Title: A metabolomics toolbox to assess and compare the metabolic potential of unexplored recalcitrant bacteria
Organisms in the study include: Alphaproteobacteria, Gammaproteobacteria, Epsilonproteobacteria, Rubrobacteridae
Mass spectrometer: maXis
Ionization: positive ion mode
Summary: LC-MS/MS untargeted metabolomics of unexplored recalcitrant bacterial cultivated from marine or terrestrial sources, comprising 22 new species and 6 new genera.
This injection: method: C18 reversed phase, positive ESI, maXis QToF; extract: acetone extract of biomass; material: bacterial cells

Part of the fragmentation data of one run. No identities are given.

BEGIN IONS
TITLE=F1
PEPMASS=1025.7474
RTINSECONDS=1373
309.279 1
727.497 1
799.522 1
1022.706 2
1023.730 20
1025.746 100
END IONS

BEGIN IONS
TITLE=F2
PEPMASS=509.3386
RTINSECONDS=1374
508.367 5
508.869 2
509.338 100
END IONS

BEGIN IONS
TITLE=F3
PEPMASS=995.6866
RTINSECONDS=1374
283.264 7
284.268 2
307.265 3
683.380 2
993.739 2
995.687 100
END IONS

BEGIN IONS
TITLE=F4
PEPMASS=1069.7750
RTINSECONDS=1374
771.522 3
772.528 1
787.519 3
788.522 1
1067.758 28
1069.774 100
END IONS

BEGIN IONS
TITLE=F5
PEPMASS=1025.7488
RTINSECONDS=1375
727.496 1
743.493 1
1023.732 27
1025.747 100
END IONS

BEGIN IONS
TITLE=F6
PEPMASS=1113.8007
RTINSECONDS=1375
815.549 4
816.552 2
831.543 5
832.547 2
887.567 1
1111.785 31
1113.800 100
END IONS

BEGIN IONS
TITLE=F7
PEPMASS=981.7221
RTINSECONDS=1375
226.952 1
699.465 1
979.707 24
981.723 100
END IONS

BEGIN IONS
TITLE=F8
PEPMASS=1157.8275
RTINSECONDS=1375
857.563 1
859.576 4
860.578 3
875.571 6
876.576 2
1155.812 31
1157.826 100
END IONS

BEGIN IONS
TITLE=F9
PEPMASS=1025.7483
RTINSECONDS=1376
1023.731 41
1025.747 100
END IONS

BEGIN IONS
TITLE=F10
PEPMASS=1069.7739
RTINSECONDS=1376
771.523 3
787.519 2
1067.759 44
1069.773 100
END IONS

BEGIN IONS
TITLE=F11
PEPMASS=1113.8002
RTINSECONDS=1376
815.549 4
831.544 3
832.550 2
1111.785 43
1113.799 100
END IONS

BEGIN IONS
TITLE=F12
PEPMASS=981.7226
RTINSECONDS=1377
979.707 40
981.721 100
END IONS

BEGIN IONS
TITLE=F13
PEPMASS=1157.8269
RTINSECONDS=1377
859.575 5
860.581 3
875.572 4
876.575 2
1155.811 39
1157.825 100
END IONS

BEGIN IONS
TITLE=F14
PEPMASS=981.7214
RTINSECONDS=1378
979.707 49
981.721 100
END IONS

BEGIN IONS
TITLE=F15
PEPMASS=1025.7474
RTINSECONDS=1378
1023.732 48
1025.747 100
END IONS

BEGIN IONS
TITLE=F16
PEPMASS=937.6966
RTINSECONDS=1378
226.953 2
935.681 37
937.696 100
END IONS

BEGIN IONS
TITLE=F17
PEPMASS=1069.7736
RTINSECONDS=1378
771.524 3
787.519 2
1067.759 48
1069.774 100
END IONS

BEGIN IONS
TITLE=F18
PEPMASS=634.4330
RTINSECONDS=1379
90.977 9
158.965 2
226.953 22
294.940 3
309.280 2
362.927 5
430.914 2
632.419 6
632.919 3
634.433 100
END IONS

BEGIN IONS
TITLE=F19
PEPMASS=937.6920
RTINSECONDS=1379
226.953 2
935.681 50
937.694 100
END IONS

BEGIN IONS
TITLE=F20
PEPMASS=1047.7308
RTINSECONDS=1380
226.952 2
767.492 2
979.710 3
981.716 3
1044.761 5
1045.765 9
1047.733 100
END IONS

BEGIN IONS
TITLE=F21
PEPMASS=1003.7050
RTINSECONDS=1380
226.952 3
937.688 2
1000.735 7
1001.738 8
1003.707 100
END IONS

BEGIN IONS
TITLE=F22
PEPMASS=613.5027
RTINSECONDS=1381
549.415 2
610.911 1
611.414 26
611.916 23
613.502 100
END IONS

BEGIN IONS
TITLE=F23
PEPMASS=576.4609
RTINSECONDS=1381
334.237 4
574.405 8
574.907 7
576.461 100
END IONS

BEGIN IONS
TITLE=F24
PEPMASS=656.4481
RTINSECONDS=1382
307.265 2
309.279 1
623.417 1
654.435 3
654.933 3
656.447 100
END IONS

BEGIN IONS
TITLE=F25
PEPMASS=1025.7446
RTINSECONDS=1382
727.497 2
1023.733 39
1025.748 100
END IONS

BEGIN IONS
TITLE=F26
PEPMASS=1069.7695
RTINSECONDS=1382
771.524 3
772.529 2
787.517 2
1067.758 38
1069.773 100
END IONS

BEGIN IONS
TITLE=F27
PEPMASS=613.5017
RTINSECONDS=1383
610.908 1
611.413 8
611.916 10
613.502 100
END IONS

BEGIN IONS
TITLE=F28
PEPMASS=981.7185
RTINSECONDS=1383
979.706 36
981.720 100
END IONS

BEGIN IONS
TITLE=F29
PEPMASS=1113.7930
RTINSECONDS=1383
815.551 4
816.553 2
831.543 3
1111.784 39
1113.799 100
END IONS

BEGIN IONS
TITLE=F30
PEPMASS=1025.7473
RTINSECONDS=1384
727.497 2
1023.731 38
1025.746 100
END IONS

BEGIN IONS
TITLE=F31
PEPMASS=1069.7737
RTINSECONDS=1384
771.522 3
772.523 2
787.515 2
1067.757 38
1069.772 100
END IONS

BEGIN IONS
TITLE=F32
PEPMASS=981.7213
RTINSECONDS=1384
979.705 37
981.720 100
END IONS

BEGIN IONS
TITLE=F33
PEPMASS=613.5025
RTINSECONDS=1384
133.086 1
611.413 13
611.915 12
613.501 100
END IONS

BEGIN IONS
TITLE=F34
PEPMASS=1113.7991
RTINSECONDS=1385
815.548 5
816.553 3
831.542 4
832.547 2
1111.784 39
1113.799 100
END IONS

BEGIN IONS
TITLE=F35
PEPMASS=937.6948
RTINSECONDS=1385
935.680 35
937.695 100
END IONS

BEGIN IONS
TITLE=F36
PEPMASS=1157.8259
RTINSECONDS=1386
859.575 5
860.578 2
875.570 4
876.573 2
1155.811 36
1157.826 100
END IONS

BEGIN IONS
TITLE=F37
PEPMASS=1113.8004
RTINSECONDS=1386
815.550 6
816.553 2
831.544 3
832.551 2
1111.786 41
1113.800 100
END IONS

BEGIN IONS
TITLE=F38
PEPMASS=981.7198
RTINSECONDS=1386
979.708 49
981.722 100
END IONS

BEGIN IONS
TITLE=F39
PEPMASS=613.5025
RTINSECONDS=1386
611.414 22
611.916 20
613.503 100
END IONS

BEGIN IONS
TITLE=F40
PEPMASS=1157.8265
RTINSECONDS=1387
859.576 5
860.579 3
873.555 2
875.571 4
876.573 2
1155.811 38
1157.826 100
END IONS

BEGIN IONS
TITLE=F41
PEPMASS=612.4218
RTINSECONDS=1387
307.265 1
309.281 1
610.406 1
610.437 1
610.907 1
612.421 100
END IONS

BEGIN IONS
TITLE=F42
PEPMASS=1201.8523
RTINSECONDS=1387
903.604 4
904.605 3
917.578 2
919.595 4
920.600 2
1199.837 34
1201.851 100
END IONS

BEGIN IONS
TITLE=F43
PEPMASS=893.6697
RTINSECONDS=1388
624.458 2
891.654 42
893.669 100
END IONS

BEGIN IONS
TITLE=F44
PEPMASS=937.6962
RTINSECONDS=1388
935.680 53
937.695 100
END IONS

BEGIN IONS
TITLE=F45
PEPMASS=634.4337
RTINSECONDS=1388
90.977 1
226.953 5
294.940 1
307.264 1
309.279 2
310.283 1
362.927 1
632.420 1
632.924 1
634.435 100
END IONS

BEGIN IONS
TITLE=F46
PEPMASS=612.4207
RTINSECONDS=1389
307.264 1
309.280 2
415.254 1
610.405 2
610.438 2
610.906 1
612.421 100
END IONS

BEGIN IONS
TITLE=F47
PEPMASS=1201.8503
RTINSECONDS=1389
903.602 5
904.605 3
919.596 3
920.601 2
1199.837 37
1201.852 100
END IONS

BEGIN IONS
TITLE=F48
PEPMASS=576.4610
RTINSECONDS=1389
334.236 3
574.405 6
574.908 5
576.461 100
END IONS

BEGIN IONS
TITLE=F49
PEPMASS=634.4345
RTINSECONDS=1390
90.977 1
95.085 1
226.953 4
307.265 2
308.268 1
309.279 2
362.928 1
632.417 1
632.921 1
634.434 100
END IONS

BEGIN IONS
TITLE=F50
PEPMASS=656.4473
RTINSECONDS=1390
81.070 1
307.265 2
309.280 3
310.283 1
654.432 1
654.502 1
654.936 2
656.447 100
END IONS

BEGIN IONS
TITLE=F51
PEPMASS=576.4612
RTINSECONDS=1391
334.235 4
574.406 8
574.908 5
576.461 100
END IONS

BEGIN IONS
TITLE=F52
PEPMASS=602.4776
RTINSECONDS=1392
265.962 1
334.235 1
348.251 1
567.382 1
599.913 1
600.449 1
600.489 1
602.475 100
END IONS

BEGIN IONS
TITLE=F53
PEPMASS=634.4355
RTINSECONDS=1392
90.977 2
226.952 5
294.938 1
307.264 2
309.279 2
310.284 1
362.928 1
632.422 1
632.918 1
634.434 100
END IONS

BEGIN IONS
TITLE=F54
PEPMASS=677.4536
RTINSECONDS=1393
307.264 4
309.279 6
310.284 2
323.258 3
612.421 1
642.936 1
643.440 2
643.940 1
677.453 100
END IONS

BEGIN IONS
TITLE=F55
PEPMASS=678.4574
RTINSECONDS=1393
307.264 2
308.267 1
309.280 3
310.285 1
643.440 1
643.939 1
676.445 2
676.950 1
678.460 100
END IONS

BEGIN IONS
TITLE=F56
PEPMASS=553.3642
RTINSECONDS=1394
312.255 5
339.327 3
553.364 100
END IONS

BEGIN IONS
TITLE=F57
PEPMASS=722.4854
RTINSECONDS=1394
307.264 3
309.280 4
655.439 4
655.941 4
656.447 9
656.485 4
656.951 7
657.452 3
720.470 3
722.486 100
END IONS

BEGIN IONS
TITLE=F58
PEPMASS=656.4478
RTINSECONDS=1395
95.086 1
307.264 2
308.267 1
309.280 3
310.282 1
370.234 1
654.431 1
654.933 1
656.447 100
END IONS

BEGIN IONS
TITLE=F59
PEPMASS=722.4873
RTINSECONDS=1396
307.263 3
309.279 5
370.233 2
655.439 4
655.941 3
656.448 8
656.481 3
656.948 5
720.469 4
722.486 100
END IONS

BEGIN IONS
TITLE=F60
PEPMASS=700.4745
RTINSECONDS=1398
90.977 2
226.952 4
307.264 3
309.279 4
362.927 2
633.428 1
698.457 2
698.525 1
698.962 1
700.473 100
END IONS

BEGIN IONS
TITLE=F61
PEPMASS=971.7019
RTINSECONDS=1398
90.977 1
158.965 1
226.953 1
309.279 1
362.926 1
430.913 1
689.444 1
761.468 1
771.525 1
971.701 100
END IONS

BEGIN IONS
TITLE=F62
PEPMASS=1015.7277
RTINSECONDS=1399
90.977 1
226.953 1
228.206 1
309.280 2
733.469 2
734.477 1
805.494 1
815.549 1
816.552 1
1015.727 100
END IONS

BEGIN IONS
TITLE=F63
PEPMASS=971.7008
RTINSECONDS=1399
90.977 1
226.952 1
227.201 1
309.280 1
362.927 1
430.916 1
689.444 1
761.466 1
971.700 100
END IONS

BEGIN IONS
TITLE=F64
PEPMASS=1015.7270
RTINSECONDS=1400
227.201 1
228.205 1
309.280 1
733.470 2
734.474 1
805.489 1
815.550 1
816.553 1
1015.727 100
END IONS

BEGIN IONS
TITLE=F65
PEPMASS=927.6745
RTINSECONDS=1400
226.953 1
645.420 1
927.675 100
END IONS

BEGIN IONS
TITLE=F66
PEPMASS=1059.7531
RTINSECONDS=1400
227.202 1
228.206 1
309.280 2
777.497 3
778.502 1
849.518 1
859.575 2
860.582 1
863.536 1
1059.754 100
END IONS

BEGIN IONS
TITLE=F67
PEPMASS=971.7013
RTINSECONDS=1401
226.953 1
227.202 1
309.280 1
689.445 1
761.468 1
771.523 1
971.702 100
END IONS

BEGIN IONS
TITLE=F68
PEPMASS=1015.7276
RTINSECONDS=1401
227.201 1
309.280 1
733.472 2
734.476 1
805.495 1
815.551 1
1015.728 100
END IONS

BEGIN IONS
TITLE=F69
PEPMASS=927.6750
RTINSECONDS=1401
645.420 1
927.675 100
END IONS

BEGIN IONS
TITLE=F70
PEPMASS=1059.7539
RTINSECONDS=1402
227.201 1
309.280 1
577.318 1
733.469 1
777.498 3
778.501 2
849.518 1
859.575 2
860.578 1
1059.753 100
END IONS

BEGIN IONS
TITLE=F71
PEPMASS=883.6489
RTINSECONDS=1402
226.952 1
883.649 100
END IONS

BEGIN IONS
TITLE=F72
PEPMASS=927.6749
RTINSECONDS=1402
227.201 1
228.204 1
645.418 1
927.674 100
END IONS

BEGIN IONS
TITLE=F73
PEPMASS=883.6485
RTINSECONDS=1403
601.393 1
883.649 100
END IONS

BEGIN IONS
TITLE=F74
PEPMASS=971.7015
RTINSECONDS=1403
90.977 1
226.952 1
227.201 1
228.205 1
430.917 1
689.444 1
761.465 1
771.523 1
971.700 100
END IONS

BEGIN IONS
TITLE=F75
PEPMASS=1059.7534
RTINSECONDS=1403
227.201 1
228.205 1
309.281 1
777.498 3
778.502 1
849.517 1
859.578 2
860.578 1
863.533 1
1059.755 100
END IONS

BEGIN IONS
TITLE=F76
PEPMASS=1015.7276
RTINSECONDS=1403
90.977 1
226.952 1
227.201 1
309.280 1
733.470 1
734.473 1
805.492 1
815.549 1
1015.727 100
END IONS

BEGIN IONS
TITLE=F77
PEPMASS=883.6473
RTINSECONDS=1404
226.951 1
883.648 100
END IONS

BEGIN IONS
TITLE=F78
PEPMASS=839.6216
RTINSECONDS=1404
90.977 2
158.964 1
226.952 3
294.940 1
362.928 2
430.916 2
839.622 100
END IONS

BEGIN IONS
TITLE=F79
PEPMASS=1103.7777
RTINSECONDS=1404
227.202 1
309.279 1
621.346 1
777.496 1
821.524 5
822.526 2
893.546 1
903.603 3
904.605 2
1103.779 100
END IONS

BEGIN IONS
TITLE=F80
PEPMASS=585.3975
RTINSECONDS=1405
227.201 1
309.278 1
317.207 2
331.223 1
585.398 100
END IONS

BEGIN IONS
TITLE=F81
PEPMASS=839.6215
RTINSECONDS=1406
90.977 2
226.953 2
362.927 2
430.915 1
638.474 1
839.622 100
END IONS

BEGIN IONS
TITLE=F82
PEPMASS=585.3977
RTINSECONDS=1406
227.201 1
309.280 1
317.207 1
331.221 1
585.398 100
END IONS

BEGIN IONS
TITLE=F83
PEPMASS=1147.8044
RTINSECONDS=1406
226.953 1
865.550 4
866.552 2
947.626 4
948.628 3
951.581 1
1145.858 1
1147.805 100
END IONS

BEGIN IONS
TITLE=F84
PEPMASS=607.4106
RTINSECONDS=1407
226.951 1
227.201 3
228.206 1
265.962 1
309.279 2
310.282 1
575.377 1
575.877 1
605.423 2
607.410 100
END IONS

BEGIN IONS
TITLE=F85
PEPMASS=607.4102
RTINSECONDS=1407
227.201 3
228.204 1
309.280 2
310.284 1
575.880 1
605.423 2
607.411 100
END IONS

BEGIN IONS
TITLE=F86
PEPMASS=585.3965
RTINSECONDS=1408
227.201 1
309.279 1
317.207 1
326.269 1
585.398 100
END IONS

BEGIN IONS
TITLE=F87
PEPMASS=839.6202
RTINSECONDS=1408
90.977 1
226.953 1
370.234 2
638.473 4
639.478 1
706.459 1
839.621 100
END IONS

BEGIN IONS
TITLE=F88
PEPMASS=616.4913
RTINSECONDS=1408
348.252 2
549.448 2
550.451 1
581.419 1
585.398 4
585.898 2
614.464 2
614.505 1
616.491 100
END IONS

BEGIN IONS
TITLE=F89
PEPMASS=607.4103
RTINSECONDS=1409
227.201 4
228.205 1
309.280 3
605.422 1
607.411 100
END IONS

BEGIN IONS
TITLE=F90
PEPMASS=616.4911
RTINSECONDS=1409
348.252 2
549.450 1
585.398 2
585.900 1
613.925 1
614.428 1
614.464 3
616.491 100
END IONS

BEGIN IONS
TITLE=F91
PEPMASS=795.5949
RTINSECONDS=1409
795.518 1
795.595 100
END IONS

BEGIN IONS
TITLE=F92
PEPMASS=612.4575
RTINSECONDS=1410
62.982 2
227.200 2
283.263 2
326.270 2
356.219 1
370.233 9
371.237 2
610.433 13
610.936 14
612.458 100
END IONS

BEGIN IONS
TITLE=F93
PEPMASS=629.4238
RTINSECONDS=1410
227.201 4
228.205 1
309.280 3
310.284 1
561.450 1
598.400 1
629.425 100
END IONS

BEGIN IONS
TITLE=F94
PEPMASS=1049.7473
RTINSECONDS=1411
308.269 1
725.480 1
769.508 3
770.509 1
841.525 1
855.543 1
1047.729 1
1049.747 100
END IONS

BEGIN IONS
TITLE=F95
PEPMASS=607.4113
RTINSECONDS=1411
227.201 2
309.280 2
605.423 2
607.411 100
END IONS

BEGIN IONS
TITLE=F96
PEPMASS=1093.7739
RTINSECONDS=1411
813.534 5
814.537 3
815.541 1
885.557 1
886.559 1
899.571 1
995.661 1
1091.755 1
1091.823 1
1093.774 100
END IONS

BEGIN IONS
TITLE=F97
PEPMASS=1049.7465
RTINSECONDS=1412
307.263 1
308.267 1
370.234 1
769.508 3
770.509 1
841.529 1
1047.728 1
1049.748 100
END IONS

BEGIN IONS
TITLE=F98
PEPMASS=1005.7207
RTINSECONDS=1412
307.264 1
725.481 1
797.501 1
1003.709 1
1005.722 100
END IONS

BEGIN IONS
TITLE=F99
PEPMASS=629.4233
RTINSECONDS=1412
227.201 4
228.204 1
309.280 3
310.282 1
598.398 1
629.424 100
END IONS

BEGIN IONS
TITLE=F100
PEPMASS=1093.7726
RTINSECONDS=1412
813.534 5
814.536 3
815.543 1
885.552 1
899.570 1
995.660 1
1091.759 1
1093.773 100
END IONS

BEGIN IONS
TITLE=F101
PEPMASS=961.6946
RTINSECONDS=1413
681.455 1
959.680 1
961.695 100
END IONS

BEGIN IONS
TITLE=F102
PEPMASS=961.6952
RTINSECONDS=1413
681.455 1
959.683 1
961.695 100
END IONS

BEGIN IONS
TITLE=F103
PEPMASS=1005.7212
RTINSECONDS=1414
307.263 1
725.478 1
726.484 1
797.502 1
1003.705 1
1005.721 100
END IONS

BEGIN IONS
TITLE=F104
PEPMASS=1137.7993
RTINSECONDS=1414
577.319 1
857.560 7
858.563 3
859.566 2
929.584 1
943.596 1
1069.773 1
1070.774 1
1135.783 1
1137.801 100
END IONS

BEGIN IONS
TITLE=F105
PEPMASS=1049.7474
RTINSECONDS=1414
309.277 1
769.507 3
770.510 1
771.515 1
841.529 1
1047.731 1
1049.748 100
END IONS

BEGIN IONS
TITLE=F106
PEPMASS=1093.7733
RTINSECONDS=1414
811.516 1
813.533 6
814.536 3
815.543 2
885.556 1
886.556 1
899.572 1
1025.746 1
1026.755 1
1093.774 100
END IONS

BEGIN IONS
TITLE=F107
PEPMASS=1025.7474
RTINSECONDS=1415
309.281 1
727.500 1
728.499 1
743.494 1
744.497 1
1023.733 14
1025.748 100
END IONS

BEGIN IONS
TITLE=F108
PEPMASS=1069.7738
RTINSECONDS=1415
309.280 1
489.269 1
771.524 3
772.530 1
787.517 2
788.526 1
859.536 1
1005.725 1
1067.759 10
1069.774 100
END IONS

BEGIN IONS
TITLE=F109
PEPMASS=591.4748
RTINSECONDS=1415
348.251 2
588.922 2
589.423 3
589.740 1
589.904 1
591.477 100
END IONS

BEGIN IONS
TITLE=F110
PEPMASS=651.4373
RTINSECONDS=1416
227.201 5
228.204 1
309.280 4
310.284 1
612.458 1
649.451 2
651.437 100
END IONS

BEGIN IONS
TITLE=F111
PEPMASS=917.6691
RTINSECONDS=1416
915.655 1
917.669 100
END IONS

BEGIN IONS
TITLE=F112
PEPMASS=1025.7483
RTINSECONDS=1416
309.280 1
727.497 1
743.491 1
744.497 1
1023.733 11
1025.748 100
END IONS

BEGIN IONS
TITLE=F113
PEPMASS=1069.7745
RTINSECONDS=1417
771.522 2
772.525 1
787.517 3
788.520 1
859.538 1
873.556 1
1005.716 1
1067.757 10
1069.773 100
END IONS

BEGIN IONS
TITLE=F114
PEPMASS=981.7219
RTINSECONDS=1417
309.278 1
683.470 1
979.706 14
981.721 100
END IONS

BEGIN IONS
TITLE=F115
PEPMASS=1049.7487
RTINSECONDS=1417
309.279 1
767.492 1
768.498 1
769.505 1
771.523 1
772.526 1
981.723 1
1049.748 100
END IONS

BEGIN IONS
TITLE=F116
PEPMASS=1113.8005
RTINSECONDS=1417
815.549 3
816.554 2
831.546 3
832.551 1
833.552 1
903.567 1
917.579 1
1049.745 1
1111.786 8
1113.801 100
END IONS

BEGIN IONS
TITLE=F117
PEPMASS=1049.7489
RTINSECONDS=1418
309.280 1
767.492 1
768.497 1
771.524 2
843.541 1
981.721 1
1049.748 100
END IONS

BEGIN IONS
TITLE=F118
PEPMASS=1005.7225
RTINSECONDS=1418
723.468 1
727.495 1
1005.722 100
END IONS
